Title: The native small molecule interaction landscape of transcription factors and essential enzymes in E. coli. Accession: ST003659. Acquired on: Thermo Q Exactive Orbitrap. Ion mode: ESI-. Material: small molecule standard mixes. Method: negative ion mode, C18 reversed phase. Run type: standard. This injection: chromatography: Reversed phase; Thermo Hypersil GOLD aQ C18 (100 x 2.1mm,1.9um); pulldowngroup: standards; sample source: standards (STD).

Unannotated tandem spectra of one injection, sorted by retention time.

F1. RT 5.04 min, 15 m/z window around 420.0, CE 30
119.0[10]
131.0[13]
133.0[12]
147.0[100]
159.0[8]
161.0[10]
164.9[8]
175.0[99]
176.0[4]
248.9[7]
276.9[14]
288.9[5]
304.9[12]
366.9[5]

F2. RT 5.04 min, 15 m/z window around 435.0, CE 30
119.0[10]
147.0[100]
175.0[95]
176.0[5]
264.9[4]
304.9[23]
382.9[5]
410.9[5]

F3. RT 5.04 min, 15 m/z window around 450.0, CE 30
57.0[7]
87.0[6]
119.0[30]
147.0[100]
175.0[65]
236.9[17]
264.9[28]
280.9[8]
282.9[5]
294.9[5]
310.9[13]
325.2[8]
328.9[8]
336.9[5]
338.9[12]
354.9[14]
356.9[9]
366.9[13]
382.9[13]
400.9[7]
410.9[11]
424.9[9]

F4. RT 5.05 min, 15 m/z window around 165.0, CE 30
69.0[100]
91.0[7]
103.0[38]
104.0[5]
105.0[25]
108.9[4]
119.0[70]
131.0[39]
132.0[7]
133.0[67]
136.9[25]
138.9[8]
147.0[32]

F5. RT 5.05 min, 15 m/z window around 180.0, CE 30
119.0[78]
147.0[100]
175.0[6]

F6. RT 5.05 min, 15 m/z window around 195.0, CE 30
57.0[11]
59.0[10]
59.4[6]
62.0[100]
73.0[7]
75.1[7]
87.0[9]
91.0[9]
99.0[7]
119.0[23]
125.1[14]
133.0[10]
135.0[12]
139.1[9]
145.0[8]
154.9[9]
155.1[13]
161.0[78]
163.9[8]
168.9[9]
169.0[39]
173.0[10]

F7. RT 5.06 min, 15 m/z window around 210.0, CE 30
57.0[6]
59.0[7]
119.0[8]
135.0[7]
143.0[7]
144.0[60]
145.0[5]
147.0[5]
153.0[13]
163.0[9]
171.0[9]
172.0[6]
181.0[100]
182.0[18]
183.0[19]
198.0[34]
204.0[25]
205.2[6]
207.0[16]
207.1[6]
209.0[7]
209.2[7]

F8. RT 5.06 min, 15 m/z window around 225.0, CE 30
57.0[5]
87.0[4]
91.8[4]
103.0[6]
131.0[14]
133.0[5]
147.0[11]
159.0[10]
166.9[6]
167.0[7]
168.9[6]
170.9[5]
178.9[31]
180.9[5]
181.0[12]
194.9[8]
195.0[17]
196.9[100]
197.0[6]
197.9[7]
198.9[10]
224.9[9]

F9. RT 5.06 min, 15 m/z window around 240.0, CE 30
57.0[7]
59.0[8]
87.0[16]
103.0[20]
119.0[19]
131.0[26]
147.0[100]
147.1[11]
159.0[8]
175.0[57]
178.9[16]
181.2[13]
189.0[12]
192.9[9]
196.9[62]
211.0[36]
213.0[10]
217.0[28]
219.0[10]
225.1[12]
239.0[10]
239.1[7]

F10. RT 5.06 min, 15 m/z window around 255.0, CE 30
75.0[10]
103.0[88]
104.0[11]
105.0[15]
117.0[29]
119.0[17]
121.0[20]
131.0[100]
132.0[13]
133.0[28]
147.0[59]
147.1[14]
159.0[20]
175.0[35]
189.0[15]
205.0[20]
220.9[14]
231.0[17]
232.9[45]
250.1[11]
255.2[16]
255.2[80]

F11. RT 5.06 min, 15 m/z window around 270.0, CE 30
97.0[9]
103.0[17]
105.0[4]
117.0[8]
119.0[30]
121.0[21]
127.1[28]
131.0[46]
132.0[6]
133.0[25]
134.0[47]
147.0[100]
147.1[13]
159.0[31]
161.0[12]
175.0[55]
192.9[12]
220.9[19]
234.9[6]
248.9[24]
265.1[5]
269.2[10]

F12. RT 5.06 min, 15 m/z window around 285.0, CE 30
103.0[11]
119.0[17]
131.0[39]
132.0[5]
133.0[21]
147.0[100]
159.0[18]
161.0[11]
175.0[69]
248.9[5]
276.9[6]
285.0[14]

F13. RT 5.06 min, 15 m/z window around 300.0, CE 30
119.0[14]
147.0[100]
175.0[75]

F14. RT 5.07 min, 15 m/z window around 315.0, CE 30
57.0[7]
62.0[31]
119.0[19]
123.0[11]
147.0[92]
151.0[43]
161.0[19]
175.0[56]
178.9[20]
183.0[57]
184.0[10]
185.2[7]
189.0[13]
191.9[14]
236.9[15]
264.9[8]
285.1[8]
287.1[11]
311.2[100]
312.2[20]
313.2[7]
315.1[14]

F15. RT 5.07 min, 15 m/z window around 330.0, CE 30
87.0[6]
119.0[6]
147.0[14]
173.0[5]
175.0[6]
183.0[65]
184.0[8]
197.0[5]
236.9[5]
325.2[100]
326.2[22]
327.2[4]
327.3[10]
329.3[5]

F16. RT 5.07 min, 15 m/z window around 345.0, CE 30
57.0[9]
87.0[9]
119.0[13]
147.0[51]
175.0[26]
181.0[19]
182.0[10]
183.0[88]
184.0[9]
220.9[27]
238.9[13]
248.9[16]
255.0[19]
266.9[26]
282.9[13]
284.0[8]
292.9[8]
310.9[25]
315.1[12]
338.9[8]
339.2[100]
340.2[23]

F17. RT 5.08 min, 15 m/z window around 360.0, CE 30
57.0[11]
83.0[11]
97.0[15]
119.0[20]
131.0[20]
133.0[16]
147.0[100]
161.0[13]
164.9[17]
175.0[46]
181.0[14]
196.9[37]
220.9[14]
236.9[51]
254.9[15]
264.9[70]
266.9[17]
280.9[19]
308.9[17]
310.9[11]
326.9[46]
328.9[11]

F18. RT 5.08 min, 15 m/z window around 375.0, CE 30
57.0[11]
59.0[5]
99.0[13]
119.0[16]
121.0[5]
147.0[100]
149.0[8]
161.0[5]
175.0[88]
196.9[7]
210.1[17]
220.9[5]
236.9[20]
250.9[7]
254.9[5]
264.9[29]
280.9[9]
304.9[15]
326.9[21]
334.9[6]
337.3[8]
373.2[9]

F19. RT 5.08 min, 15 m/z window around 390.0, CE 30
57.0[9]
87.0[11]
103.0[21]
105.0[11]
119.0[20]
121.0[18]
131.0[31]
133.0[21]
136.9[9]
147.0[100]
149.0[19]
175.0[78]
194.9[9]
205.0[20]
220.9[12]
222.9[13]
232.9[46]
234.9[11]
250.9[17]
260.9[26]
276.9[9]
294.9[14]

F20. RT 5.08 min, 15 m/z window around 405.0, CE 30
119.0[21]
121.0[13]
131.0[11]
133.0[6]
136.9[6]
147.0[100]
149.0[17]
159.0[9]
161.0[10]
164.9[7]
175.0[80]
220.9[16]
222.9[6]
248.9[22]
250.9[10]
259.1[10]
276.9[28]
278.9[12]

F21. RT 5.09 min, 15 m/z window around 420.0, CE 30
119.0[11]
131.0[15]
133.0[10]
136.9[5]
147.0[89]
159.0[9]
161.0[10]
164.9[9]
175.0[100]
220.9[4]
248.9[5]
276.9[13]
288.9[5]
304.9[12]
366.9[4]

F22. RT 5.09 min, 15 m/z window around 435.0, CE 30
119.0[10]
147.0[100]
175.0[96]
304.9[16]
382.9[5]

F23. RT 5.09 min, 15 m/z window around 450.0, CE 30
57.0[8]
87.0[5]
119.0[28]
131.0[5]
147.0[100]
161.0[9]
175.0[71]
236.9[15]
264.9[35]
280.9[9]
304.9[6]
310.9[17]
325.2[10]
326.9[11]
338.9[14]
354.9[12]
356.9[7]
366.9[15]
372.9[11]
382.9[15]
410.9[11]
424.9[13]

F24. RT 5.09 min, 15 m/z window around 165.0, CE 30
69.0[100]
91.0[6]
103.0[36]
104.0[5]
105.0[26]
119.0[68]
131.0[38]
132.0[7]
133.0[68]
136.9[24]
138.9[9]
147.0[29]

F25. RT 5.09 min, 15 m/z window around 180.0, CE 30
119.0[54]
147.0[100]
175.0[6]

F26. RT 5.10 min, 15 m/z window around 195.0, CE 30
57.0[14]
59.0[21]
62.0[100]
70.2[6]
91.0[14]
119.0[27]
125.1[11]
135.0[14]
145.0[17]
147.0[7]
150.9[7]
154.9[14]
155.1[20]
161.0[92]
164.0[13]
168.9[12]
169.0[44]
173.0[13]
178.9[7]
189.0[12]
191.1[12]
195.1[9]

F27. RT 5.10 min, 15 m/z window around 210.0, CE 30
119.0[7]
135.0[7]
143.0[6]
144.0[68]
147.0[6]
153.0[19]
163.0[9]
164.0[5]
169.0[6]
171.0[10]
172.0[7]
173.0[6]
181.0[100]
182.0[16]
183.0[14]
183.0[6]
187.0[7]
198.0[34]
204.0[27]
205.2[5]
207.0[17]
207.1[6]

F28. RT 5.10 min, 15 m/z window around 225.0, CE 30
95.0[4]
103.0[7]
119.0[5]
131.0[19]
133.0[6]
147.0[7]
152.9[5]
159.0[8]
166.9[5]
167.0[8]
168.9[8]
170.9[5]
178.9[32]
180.9[7]
181.0[13]
194.9[8]
195.0[20]
196.9[100]
197.0[6]
197.9[6]
198.9[14]
224.9[10]

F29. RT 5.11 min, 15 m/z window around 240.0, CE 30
57.0[9]
59.0[9]
87.0[14]
103.0[15]
119.0[24]
131.0[26]
147.0[100]
147.1[11]
159.0[10]
168.9[8]
175.0[53]
178.9[21]
181.2[15]
189.0[15]
196.9[77]
211.0[35]
213.0[9]
217.0[26]
218.0[9]
219.0[9]
225.1[14]
239.0[12]

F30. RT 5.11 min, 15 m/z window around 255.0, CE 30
103.0[81]
105.0[10]
117.0[24]
119.0[19]
121.0[19]
131.0[100]
132.0[14]
133.0[20]
147.0[60]
147.1[12]
159.0[12]
161.0[9]
175.0[36]
177.0[11]
189.0[13]
205.0[22]
210.9[9]
220.9[12]
231.0[11]
232.9[46]
255.2[15]
255.2[79]
